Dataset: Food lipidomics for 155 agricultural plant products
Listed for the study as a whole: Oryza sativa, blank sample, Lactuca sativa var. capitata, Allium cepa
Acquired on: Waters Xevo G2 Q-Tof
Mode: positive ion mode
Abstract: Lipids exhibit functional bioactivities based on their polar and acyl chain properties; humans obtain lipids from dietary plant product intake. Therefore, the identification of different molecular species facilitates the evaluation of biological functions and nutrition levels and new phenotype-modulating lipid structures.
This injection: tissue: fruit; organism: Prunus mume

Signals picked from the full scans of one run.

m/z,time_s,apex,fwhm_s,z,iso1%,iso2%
688.489,425,1.2e3,3,-,-,-
865.696,425,5.9e2,2,-,-,-
643.575,425,5.0e2,1,-,-,-
894.730,426,7.1e2,3,-,-,-
397.372,426,6.3e2,2,-,-,-
795.619,426,4.0e2,2,-,-,-
716.516,426,4.0e2,1,-,-,-
712.495,426,4.0e2,6,-,-,-
895.723,426,3.5e2,3,-,-,-
567.418,426,8.5e2,5,-,-,-
854.691,426,8.2e2,2,-,-,-
724.652,426,5.2e2,2,-,-,-
207.156,426,3.7e2,4,-,-,-
754.684,427,6.2e2,4,1,47,-
695.468,427,4.8e2,1,-,-,-
795.641,427,4.5e2,3,-,-,-
807.553,427,8.5e2,2,-,-,-
853.695,427,6.2e2,3,-,-,-
758.575,427,8.4e2,2,-,-,-
850.672,427,8.4e2,4,-,-,-
701.599,427,3.5e2,3,-,-,-
690.513,427,6.9e2,6,-,-,-
768.679,427,6.8e2,2,-,-,-
111.092,427,5.8e2,8,-,-,-
594.484,427,5.3e2,2,-,-,-
574.547,427,5.0e2,2,-,-,-
397.386,427,4.7e2,4,-,-,-
805.542,428,1.1e3,5,-,-,-
807.544,428,9.9e2,4,-,-,-
585.520,428,6.9e2,3,-,-,-
718.690,428,6.5e2,1,-,-,-
155.112,428,4.0e2,4,-,-,-
857.541,428,1.1e3,4,-,-,-
699.580,428,1.1e3,2,-,-,-
822.661,428,1.1e3,3,-,-,-
806.535,428,7.6e2,3,-,-,-
893.713,428,6.7e2,4,-,-,-
753.671,428,5.5e2,4,-,-,-
840.747,428,5.1e2,2,-,-,-
691.627,428,4.6e2,2,-,-,-
778.516,428,4.6e2,1,1,58,-
125.109,428,3.5e2,10,-,-,-
828.720,428,3.3e2,2,-,-,-
643.577,428,4.3e2,3,-,-,-
147.931,429,1.3e3,10,-,-,-
857.529,429,9.2e2,2,1,84,-
644.589,429,8.1e2,4,1,35,-
751.622,429,5.0e2,2,1,44,-
1008.880,429,3.3e2,4,-,-,-
427.377,429,7.7e2,9,-,-,-
780.550,429,6.9e2,1,-,-,-
967.819,429,4.4e2,4,-,-,-
710.479,429,4.3e2,2,-,-,-
859.538,429,1.2e3,5,-,-,-
392.287,429,9.4e2,4,-,-,-
574.555,429,9.2e2,2,1,38,-
273.255,429,6.3e2,3,-,-,-
640.569,429,4.0e2,2,-,-,-
947.772,429,3.5e2,4,-,-,-
918.750,430,1.1e3,4,1,74,-
1006.813,430,1.1e3,4,-,-,-
911.637,430,4.4e2,3,-,-,-
698.640,430,4.3e2,4,-,-,-
215.020,430,1.2e3,6,-,-,-
871.581,430,1.1e3,4,-,-,-
966.817,430,6.0e2,6,-,-,-
961.767,430,5.3e2,3,-,-,-
139.121,430,4.4e2,4,-,-,-
895.678,431,8.9e2,4,-,-,-
674.641,431,4.9e2,4,-,-,-
967.837,431,4.7e2,6,-,-,-
1020.845,431,3.9e2,4,-,-,-
295.224,431,3.3e2,4,-,-,-
757.530,431,6.1e2,3,-,-,-
851.691,431,5.6e2,3,-,-,-
607.592,431,4.3e2,3,-,-,-
397.382,431,4.2e2,9,-,-,-
624.621,432,1.1e3,3,-,-,-
919.738,432,6.3e2,3,-,-,-
960.753,432,5.5e2,5,-,-,-
129.102,432,4.5e2,12,-,-,-
904.729,432,4.1e2,3,-,-,-
948.778,432,3.8e2,3,-,-,-
751.662,432,3.7e2,4,-,-,-
738.655,432,1.0e3,6,-,-,-
933.783,432,7.2e2,2,1,76,-
689.487,432,4.7e2,3,-,-,-
758.565,432,4.3e2,5,-,-,-
905.756,432,3.7e2,3,-,-,-
756.553,433,1.2e3,8,-,-,-
645.593,433,9.7e2,3,1,38,-
616.567,433,6.7e2,3,-,-,-
966.790,433,5.1e2,3,-,-,-
293.214,433,4.5e2,5,-,-,-
536.421,433,3.8e2,3,-,-,-
672.589,433,8.1e2,3,1,26,-
604.568,433,7.9e2,4,-,-,-
171.147,433,7.0e2,4,-,-,-
689.584,433,6.8e2,6,-,-,-
948.827,433,6.0e2,1,-,-,-
778.544,433,5.3e2,10,-,-,-
694.705,433,3.6e2,1,-,-,-
423.361,433,3.4e2,6,-,-,-
586.524,434,9.7e2,4,-,-,-
690.509,434,7.4e2,4,-,-,-
594.461,434,5.3e2,3,-,-,-
643.585,434,1.4e3,5,-,-,-
840.760,434,7.3e2,6,1,65,-
169.135,434,6.6e2,4,-,-,-
759.562,434,5.8e2,4,-,-,-
825.666,434,5.5e2,5,-,-,-
111.088,434,5.4e2,5,-,-,-
698.675,434,3.7e2,5,-,-,-
1085.811,434,3.5e2,4,-,-,-
630.581,435,1.1e3,2,-,-,-
947.812,435,8.9e2,2,-,-,-
301.215,435,5.9e2,3,-,-,-
698.663,435,5.2e2,7,-,-,-
125.106,435,5.1e2,3,-,-,-
719.642,435,4.1e2,2,-,-,-
395.365,435,4.0e2,5,-,-,-
595.477,435,5.4e2,10,-,-,-
616.557,435,4.9e2,4,-,-,-
587.522,435,3.7e2,4,-,-,-
786.593,435,3.3e2,8,-,-,-
842.730,435,5.3e2,3,-,-,-
690.497,435,4.9e2,8,-,-,-
852.684,435,4.2e2,2,-,-,-
784.584,435,3.5e2,4,-,-,-
155.115,435,3.4e2,4,-,-,-
718.627,436,5.5e2,4,-,-,-
882.763,436,4.4e2,2,-,-,-
987.797,436,3.5e2,2,-,-,-
948.810,436,8.6e2,3,-,-,-
982.845,436,8.5e2,6,-,-,-
181.121,436,4.6e2,5,-,-,-
236.997,436,3.7e2,3,-,-,-
764.668,436,6.6e2,4,-,-,-
279.159,436,4.5e2,4,-,-,-
111.091,436,4.4e2,3,-,-,-
688.487,437,7.2e2,10,-,-,-
882.724,437,5.6e2,2,-,-,-
171.142,437,5.4e2,1,-,-,-
883.748,437,4.3e2,4,-,-,-
866.780,437,3.6e2,2,-,-,-
710.487,437,3.4e2,2,-,-,-
693.445,437,6.8e2,7,-,-,-
545.504,437,5.5e2,3,-,-,-
171.128,437,5.3e2,2,-,-,-
869.744,437,3.3e2,3,-,-,-
980.286,437,1.2e3,2,-,-,-
149.023,437,1.1e3,5,-,-,-
854.752,437,7.4e2,2,-,-,-
665.655,437,6.7e2,3,-,-,-
872.573,437,5.8e2,8,-,-,-
984.262,437,4.4e2,2,-,-,-
219.173,437,4.1e2,2,-,-,-
544.502,437,3.7e2,2,-,-,-
851.681,437,1.2e3,6,-,-,-
542.481,437,5.9e2,2,-,-,-
536.430,438,1.4e3,7,-,-,-
758.561,438,8.4e2,2,-,-,-
982.280,438,8.4e2,2,1,77,-
351.362,438,5.9e2,3,-,-,-
718.680,438,4.8e2,3,-,-,-
756.570,438,4.8e2,2,-,-,-
215.016,438,1.1e3,7,-,-,-
666.672,438,6.5e2,2,-,-,-
780.571,438,4.0e2,2,-,-,-
439.355,438,3.8e2,4,-,-,-
351.350,438,5.6e2,2,-,-,-
838.741,438,4.7e2,1,-,-,-
778.529,438,4.3e2,4,-,-,-
693.645,438,4.0e2,2,-,-,-
967.820,438,3.8e2,2,-,-,-
199.171,438,3.4e2,5,-,-,-
752.656,438,4.8e2,1,-,-,-
1107.908,438,3.6e2,3,-,-,-
540.461,439,8.4e2,3,-,-,-
716.648,439,5.4e2,2,-,-,-
689.637,439,4.4e2,2,-,-,-
544.493,439,3.6e2,3,-,-,-
851.672,439,9.0e2,3,-,-,-
871.574,439,8.8e2,3,-,-,-
764.681,439,7.5e2,2,1,54,-
279.155,439,6.2e2,3,-,-,-
111.094,439,5.8e2,5,-,-,-
171.153,439,5.5e2,4,-,-,-
537.450,439,4.6e2,4,-,-,-
779.524,439,3.3e2,12,-,-,-
603.551,439,4.6e2,4,-,-,-
114.091,439,4.5e2,3,-,-,-
1106.879,440,6.4e2,2,-,-,-
167.034,440,5.2e2,4,-,-,-
838.763,440,4.5e2,3,-,-,-
689.487,440,3.9e2,5,-,-,-
427.372,440,5.2e2,16,-,-,-
688.465,440,3.6e2,5,-,-,-
688.657,441,1.4e3,7,-,-,-
423.363,441,1.1e3,10,-,-,-
1091.049,441,4.9e2,10,-,-,-
129.100,441,4.8e2,7,-,-,-
868.732,441,4.2e2,5,-,-,-
747.680,442,1.0e3,8,-,-,-
710.649,442,4.8e2,7,-,-,-
704.624,443,1.2e3,6,-,-,-
542.489,443,1.1e3,9,-,-,-
730.624,443,9.4e2,9,-,-,-
718.629,443,7.5e2,6,-,-,-
650.644,443,5.9e2,9,-,-,-
790.687,443,5.9e2,8,1,33,-
171.148,443,5.8e2,9,-,-,-
695.615,443,4.6e2,7,-,-,-
125.109,443,4.6e2,7,-,-,-
697.617,443,3.8e2,7,-,-,-
722.640,443,3.6e2,12,-,-,-
691.611,445,8.1e2,7,-,-,-
295.213,445,7.7e2,10,-,-,-
251.191,445,4.9e2,8,-,-,-
731.647,445,3.6e2,6,-,-,-
149.927,447,8.2e2,7,-,-,-
778.553,447,4.7e2,11,-,-,-
628.562,447,4.0e2,9,-,-,-
392.295,447,3.5e2,5,-,-,-
935.778,448,9.1e2,5,-,-,-
688.500,448,6.5e2,11,-,-,-
151.123,448,4.2e2,13,-,-,-
908.769,448,4.1e2,10,-,-,-
171.153,448,4.0e2,7,-,-,-
854.728,449,9.2e2,5,-,-,-
855.720,449,7.1e2,7,-,-,-
609.613,449,6.1e2,7,-,-,-
684.623,449,5.6e2,10,-,-,-
720.643,449,5.4e2,2,-,-,-
111.090,450,7.1e2,7,-,-,-
573.493,450,7.1e2,6,1,48,-
740.676,450,6.9e2,10,-,-,-
757.562,450,5.5e2,9,-,-,-
666.573,451,1.1e3,6,-,-,-
778.529,451,4.3e2,5,-,-,-
129.105,451,3.3e2,15,-,-,-
169.133,451,1.1e3,12,-,-,-
170.126,451,9.4e2,3,-,-,-
1310.956,451,8.0e2,6,1,93,-
534.425,451,7.9e2,5,-,-,-
830.711,451,5.8e2,6,-,-,-
693.612,451,5.7e2,5,-,-,-
552.567,451,5.4e2,2,-,-,-
758.568,451,5.3e2,7,-,-,-
795.510,451,4.9e2,4,-,-,-
756.565,451,4.9e2,4,-,-,-
806.544,451,4.4e2,4,-,-,-
573.408,451,3.4e2,4,-,-,-
199.166,451,3.3e2,8,-,-,-
409.383,452,9.0e2,11,1,36,-
190.958,452,7.7e2,7,-,-,-
920.754,452,6.7e2,4,1,87,-
183.143,452,6.4e2,2,-,-,-
111.095,452,5.9e2,8,-,-,-
884.758,452,4.9e2,7,-,-,-
338.338,452,4.2e2,9,-,-,-
832.683,452,4.2e2,3,-,-,-
549.436,452,3.4e2,11,-,-,-
643.582,452,1.1e3,14,-,-,-
274.269,452,7.4e2,2,-,-,-
155.117,452,3.6e2,14,-,-,-
654.602,453,1.0e3,4,-,-,-
688.482,453,7.5e2,6,-,-,-
1310.933,453,7.5e2,7,-,-,-
643.639,453,5.2e2,6,-,-,-
850.695,453,4.5e2,5,-,-,-
392.282,453,4.2e2,5,-,-,-
552.421,453,4.1e2,6,-,-,-
687.603,453,3.4e2,5,-,-,-
872.596,453,6.4e2,5,-,-,-
871.572,453,6.2e2,10,-,-,-
1108.884,453,5.4e2,3,-,-,-
917.797,453,4.1e2,5,-,-,-
296.328,453,3.7e2,7,-,-,-
111.087,454,6.9e2,2,-,-,-
139.120,454,5.7e2,10,-,-,-
806.659,454,4.8e2,3,-,-,-
766.686,455,1.0e3,5,-,-,-
767.688,455,8.6e2,3,-,-,-
764.638,455,3.7e2,12,-,-,-
700.614,455,3.4e2,8,-,-,-
669.601,456,6.8e2,4,-,-,-
658.614,456,6.7e2,4,-,-,-
754.684,456,6.2e2,13,1,66,-
551.424,456,6.1e2,10,-,-,-
709.581,456,5.0e2,7,-,-,-
874.806,456,3.5e2,5,-,-,-
701.627,456,3.5e2,5,-,-,-
361.287,457,6.7e2,10,-,-,-
688.492,457,6.4e2,14,-,-,-
128.106,457,3.5e2,12,-,-,-
833.661,457,3.4e2,8,-,-,-
756.675,458,6.8e2,8,-,-,-
710.647,458,5.7e2,6,-,-,-
714.507,458,4.7e2,9,-,-,-
924.808,460,6.2e2,6,-,-,-
171.149,460,5.6e2,14,-,-,-
947.782,460,5.5e2,9,-,-,-
581.417,460,3.5e2,8,-,-,-
792.700,461,1.0e3,8,1,46,-
553.436,461,6.1e2,6,-,-,-
301.220,461,5.9e2,16,-,-,-
661.650,461,4.3e2,11,-,-,-
970.803,461,3.9e2,6,-,-,-
582.445,461,3.4e2,6,-,-,-
952.808,461,3.3e2,9,-,-,-
925.758,462,1.1e3,7,-,-,-
147.934,462,1.0e3,8,-,-,-
792.712,462,9.3e2,9,1,51,-
956.786,462,5.1e2,5,-,-,-
937.797,463,9.9e2,8,-,-,-
815.663,463,7.1e2,11,-,-,-
678.664,463,5.7e2,7,-,-,-
573.494,463,5.4e2,8,-,-,-
190.957,464,1.0e3,11,-,-,-
695.626,464,6.3e2,9,-,-,-
681.618,464,6.2e2,4,-,-,-
708.638,464,4.6e2,11,-,-,-
757.559,464,4.4e2,8,-,-,-
1010.843,464,4.0e2,7,-,-,-
118.086,464,3.5e2,11,-,-,-
736.660,464,3.4e2,7,-,-,-
680.623,465,9.3e2,14,-,-,-
427.378,465,6.0e2,11,-,-,-
539.445,465,4.7e2,13,-,-,-
698.627,466,1.0e3,3,-,-,-
856.739,466,9.5e2,5,1,49,-
780.701,466,9.1e2,10,-,-,-
690.495,466,6.3e2,11,-,-,-
952.763,466,5.4e2,11,-,-,-
872.564,466,3.5e2,11,-,-,-
886.673,467,1.2e3,5,-,-,-
1091.015,467,5.1e2,13,-,-,-
129.104,467,4.0e2,25,-,-,-
960.749,467,3.9e2,9,-,-,-
832.676,469,8.2e2,12,1,62,-
816.670,469,4.8e2,21,-,-,-
808.689,471,1.4e3,10,-,-,-
658.603,471,1.3e3,12,1,66,-
780.657,471,7.2e2,12,-,-,-
807.681,471,4.6e2,11,-,-,-
129.100,471,3.5e2,16,-,-,-
562.415,473,1.1e3,6,-,-,-
637.650,473,7.2e2,13,-,-,-
1122.858,473,6.5e2,9,-,-,-
786.683,473,6.5e2,12,-,-,-
806.725,473,5.9e2,10,1,67,-
1022.890,473,5.3e2,7,-,-,-
574.481,473,4.7e2,11,-,-,-
778.541,473,4.2e2,16,-,-,-
128.104,473,3.6e2,11,-,-,-
653.587,475,9.9e2,8,1,58,-
871.623,475,9.7e2,13,-,-,-
693.443,475,4.0e2,9,-,-,-
170.128,477,1.4e3,44,-,-,-
944.790,477,1.1e3,7,-,-,-
1000.854,477,1.1e3,4,-,-,-
704.689,477,7.1e2,10,-,-,-
713.664,477,6.1e2,9,-,-,-
301.213,477,3.7e2,16,-,-,-
893.690,477,3.3e2,4,-,-,-
926.787,477,1.1e3,6,-,-,-
891.674,478,1.3e3,3,-,-,-
833.755,478,8.4e2,7,-,-,-
961.617,478,3.8e2,5,-,-,-
169.134,479,1.1e3,6,-,-,-
795.738,479,9.1e2,5,-,-,-
392.285,480,7.4e2,6,-,-,-
149.028,480,6.5e2,6,-,-,-
902.734,480,4.5e2,6,1,63,-
139.119,480,3.6e2,4,-,-,-
832.748,481,9.1e2,7,-,-,-
796.720,481,5.8e2,10,-,-,-
966.804,481,4.9e2,4,-,-,-
710.638,481,4.3e2,4,-,-,-
756.553,482,1.1e3,6,-,-,-
858.756,482,6.4e2,3,-,-,-
125.105,482,3.4e2,5,-,-,-
859.747,482,3.4e2,6,-,-,-
215.015,482,8.9e2,13,-,-,-
723.650,482,6.6e2,4,-,-,-
711.664,482,4.1e2,7,-,-,-
901.713,483,7.4e2,8,-,-,-
688.497,483,6.0e2,2,-,-,-
259.246,483,5.6e2,4,-,-,-
1128.326,483,5.2e2,4,-,-,-
183.149,483,4.0e2,11,-,-,-
832.655,483,3.6e2,6,-,-,-
780.535,483,3.5e2,9,-,-,-
188.958,483,9.2e2,29,-,-,-
737.652,483,8.3e2,5,-,-,-
111.091,483,6.6e2,2,-,-,-
427.376,483,6.3e2,4,-,-,-
716.514,483,5.0e2,4,-,-,-
936.828,483,5.0e2,7,-,-,-
